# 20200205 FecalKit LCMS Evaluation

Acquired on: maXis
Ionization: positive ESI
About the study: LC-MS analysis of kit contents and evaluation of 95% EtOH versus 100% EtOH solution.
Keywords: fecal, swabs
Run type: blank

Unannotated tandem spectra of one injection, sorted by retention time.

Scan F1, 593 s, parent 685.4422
**short [up to 8%]** 683.3098 / 395.1581 / 329.1473 / 237.0926 / 209.0694 / 345.1953 / 515.2455 / 197.0616 / 365.1474 / 339.1305 / 382.1542 / 305.2094 / 379.1598 / 169.0327 / 206.8812
**medium [8 to 33%]** 683.3653 / 627.5696
**tall [over 33%]** 685.4351

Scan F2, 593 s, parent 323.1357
**short [up to 8%]** 259.2887 / 154.0613 / 321.2229 / 179.0892 / 223.0775 / 124.0592 / 163.0783 / 261.0870 / 177.0708 / 263.1076 / 209.0614
**medium [8 to 33%]** 321.1530 / 167.0502 / 185.0565 / 123.0140 / 265.0913 / 176.9824
**tall [over 33%]** 323.1390

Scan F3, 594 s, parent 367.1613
**medium [8 to 33%]** 107.9396 / 80.9179 / 181.0672 / 82.9126 / 251.0717 / 123.0148 / 265.1263 / 336.2142 / 263.1134 / 305.1215 / 191.0461 / 296.2162 / 140.0556 / 364.8978
**tall [over 33%]** 367.1666 / 365.1875 / 365.1461 / 179.0485

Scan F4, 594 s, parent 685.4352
**short [up to 8%]** 425.2013 / 242.9956 / 341.1485 / 90.9476 / 124.0604 / 411.1900 / 197.0600 / 683.3724 / 447.2363 / 183.0810 / 223.0648 / 461.1917 / 158.9450 / 642.9713 / 195.0841 / 221.0248 / 357.0169
**tall [over 33%]** 685.4358

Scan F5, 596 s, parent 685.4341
**short [up to 8%]** 683.3552 / 683.6219 / 267.1083 / 80.9159 / 265.0851 / 293.1393 / 226.9366 / 481.2259 / 518.9094 / 683.2827 / 286.1206 / 628.5643 / 360.8280 / 420.9775 / 614.5847 / 193.0631 / 283.1084
**tall [over 33%]** 685.4380

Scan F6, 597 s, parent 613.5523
**medium [8 to 33%]** 148.9136 / 80.9187 / 206.8708 / 333.1590 / 307.1432 / 233.0603 / 295.1402 / 180.0586 / 300.0428 / 381.2242 / 421.8823 / 553.3000 / 229.1201 / 114.0657
**tall [over 33%]** 613.5483 / 611.3089 / 610.3494 / 181.0715

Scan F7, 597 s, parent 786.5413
**medium [8 to 33%]** 178.9807 / 663.4555 / 607.3848 / 551.3253 / 351.1693 / 251.1169 / 421.2122 / 439.2026 / 727.5387 / 440.2047 / 783.1520 / 304.9556 / 329.1459 / 573.1889 / 317.1601 / 325.1932
**tall [over 33%]** 124.0626 / 122.0719

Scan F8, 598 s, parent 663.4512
**medium [8 to 33%]** 369.1805 / 552.3368 / 383.1321 / 351.1613 / 495.2046 / 368.1751 / 551.3148 / 415.1912 / 661.3587 / 216.9074 / 327.0722 / 605.3503 / 496.9791 / 425.1716
**tall [over 33%]** 663.4549 / 439.2016 / 495.2654 / 607.3911

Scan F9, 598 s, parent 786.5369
**medium [8 to 33%]** 663.4548 / 293.0899 / 321.1588 / 125.0644 / 311.1011 / 383.1344 / 301.1582 / 401.2142 / 123.0728 / 193.0686 / 551.3289 / 439.1843 / 191.0546 / 664.4634 / 281.9969 / 307.0888
**tall [over 33%]** 124.0609 / 122.0713

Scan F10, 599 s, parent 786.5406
**medium [8 to 33%]** 663.4473 / 495.2470 / 608.3747 / 551.3256 / 664.4731 / 439.2115 / 492.9234 / 256.9990 / 521.2776 / 226.9343 / 439.1851 / 585.1374 / 181.0663 / 80.9149 / 221.0520 / 255.1047
**tall [over 33%]** 124.0615 / 122.0713

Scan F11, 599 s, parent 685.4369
**tall [over 33%]** 685.4362

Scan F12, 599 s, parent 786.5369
**short [up to 8%]** 184.9627 / 607.3962 / 439.1959 / 343.1668 / 123.0732 / 240.9023 / 130.1369 / 194.9763 / 237.1001 / 383.1953 / 351.0384 / 558.8863
**medium [8 to 33%]** 495.2564 / 125.0673 / 664.4485
**tall [over 33%]** 124.0623 / 122.0717 / 663.4541

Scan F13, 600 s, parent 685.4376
**tall [over 33%]** 685.4371

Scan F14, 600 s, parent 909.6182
**medium [8 to 33%]** 248.1578 / 685.4300
**tall [over 33%]** 247.1525 / 124.0616

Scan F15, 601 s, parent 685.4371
**tall [over 33%]** 685.4369

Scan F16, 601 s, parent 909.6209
**short [up to 8%]** 125.0660 / 685.4389 / 743.3868 / 249.1014 / 244.1121 / 744.3974 / 206.1219 / 165.0948 / 319.1187 / 226.2124 / 444.2651 / 541.2712 / 686.5019
**tall [over 33%]** 247.1546 / 124.0613 / 248.1553

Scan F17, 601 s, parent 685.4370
**tall [over 33%]** 685.4369

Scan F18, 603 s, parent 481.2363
**tall [over 33%]** 479.2594 / 181.0678 / 479.2168 / 209.0633 / 309.1572 / 191.0489 / 226.9333 / 137.0345 / 294.1271 / 123.0146 / 97.0357 / 219.0896 / 355.0631 / 221.1021 / 216.9077 / 283.1320 / 421.2336 / 277.1301

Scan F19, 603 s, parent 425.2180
**medium [8 to 33%]** 295.1379 / 386.9758 / 123.0163 / 357.1414 / 235.1135 / 354.9172 / 195.0510 / 90.9465 / 139.0519 / 200.0307 / 229.0309 / 293.0959 / 407.2752
**tall [over 33%]** 423.1880 / 137.0363 / 237.0949 / 177.0647 / 237.0613

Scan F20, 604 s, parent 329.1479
**short [up to 8%]** 134.9778 / 90.9471 / 239.0699 / 163.8900 / 159.9466 / 300.0723 / 255.1078 / 155.0785 / 289.1304 / 147.0982 / 151.0466 / 190.8845 / 245.0584
**medium [8 to 33%]** 197.0591 / 327.1347 / 327.1723 / 183.0419
**tall [over 33%]** 329.1492

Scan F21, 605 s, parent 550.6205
**short [up to 8%]** 137.0369 / 547.2487 / 299.3393 / 123.0157 / 381.1859 / 481.2756 / 216.9048 / 208.8726 / 240.9651 / 251.1107 / 245.0735 / 503.2966 / 449.4484 / 220.0883 / 265.1076 / 492.9735
**medium [8 to 33%]** 298.3375
**tall [over 33%]** 550.6250

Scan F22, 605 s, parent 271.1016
**medium [8 to 33%]** 134.9940 / 151.0895 / 90.9451 / 156.9752 / 124.9972 / 183.1456 / 210.1292 / 204.9922 / 114.0397 / 185.1024
**tall [over 33%]** 271.0994 / 197.0621 / 191.0488 / 186.2035 / 182.0703 / 187.0776 / 146.9840 / 227.0772

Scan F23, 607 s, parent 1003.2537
**short [up to 8%]** 525.3010 / 860.9888 / 107.9410 / 325.1527 / 259.0811
**medium [8 to 33%]** 371.0966 / 356.0605 / 429.0804 / 253.1238 / 90.9474 / 355.0629 / 372.0853 / 445.1162 / 1001.3082 / 695.0774 / 1001.7477 / 519.1307
**tall [over 33%]** 1003.2470

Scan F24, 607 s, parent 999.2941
**medium [8 to 33%]** 179.0537 / 361.1920 / 337.1529 / 266.9868 / 149.0251 / 283.0370 / 282.0414 / 357.1601 / 607.0973 / 106.9394 / 169.1039 / 125.0224 / 537.2020
**tall [over 33%]** 371.0929 / 281.0342 / 355.0624 / 217.0397 / 447.1299

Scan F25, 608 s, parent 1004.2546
**medium [8 to 33%]** 371.0950 / 357.0584 / 179.0463 / 289.1332 / 301.0465 / 90.9476 / 615.4228 / 150.9752 / 271.1146 / 1001.4880 / 190.9086 / 294.8092 / 312.1484 / 411.1870 / 695.3716 / 172.8942 / 290.9642
**tall [over 33%]** 1004.2507

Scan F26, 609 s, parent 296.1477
**medium [8 to 33%]** 123.0144 / 81.0002 / 235.1121 / 195.0854 / 160.9972 / 227.0123 / 255.2708 / 294.1631 / 261.0064 / 192.0513 / 294.1010
**tall [over 33%]** 90.9471 / 158.9415 / 237.0924 / 226.9347 / 181.0667 / 254.2700 / 80.9167

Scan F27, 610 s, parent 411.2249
**medium [8 to 33%]** 216.9085 / 80.9183 / 209.0611 / 158.9427 / 123.0165 / 179.0837 / 226.9404 / 237.0902 / 409.1463 / 150.9968 / 391.2113 / 242.0534 / 138.0508 / 191.0489 / 292.0005 / 82.9112
**tall [over 33%]** 409.2148 / 411.2276

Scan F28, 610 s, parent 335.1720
**medium [8 to 33%]** 333.1389 / 267.1038 / 333.1891 / 140.9500 / 279.1465 / 123.0162 / 206.0805 / 148.0334 / 222.0999 / 333.2327 / 333.0811 / 124.0195 / 198.8408 / 249.0623 / 276.1496 / 165.9045 / 269.0248
**tall [over 33%]** 335.1738

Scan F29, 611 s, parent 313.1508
**medium [8 to 33%]** 181.0647 / 80.9138 / 90.9486 / 237.0952 / 123.0212 / 184.9544 / 279.2228 / 174.0384 / 250.1304 / 195.0784 / 255.0165 / 183.0757 / 240.1104 / 310.3105 / 311.1060 / 297.2863
**tall [over 33%]** 313.1526 / 311.1373

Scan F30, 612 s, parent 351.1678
**medium [8 to 33%]** 90.9481 / 349.1907 / 216.9093 / 233.0948 / 234.1082 / 289.1655 / 80.9165 / 223.0759 / 294.1609 / 273.1756 / 181.0632 / 197.0675 / 349.2339 / 272.0061 / 263.1232 / 293.1072
**tall [over 33%]** 351.1697 / 349.1541
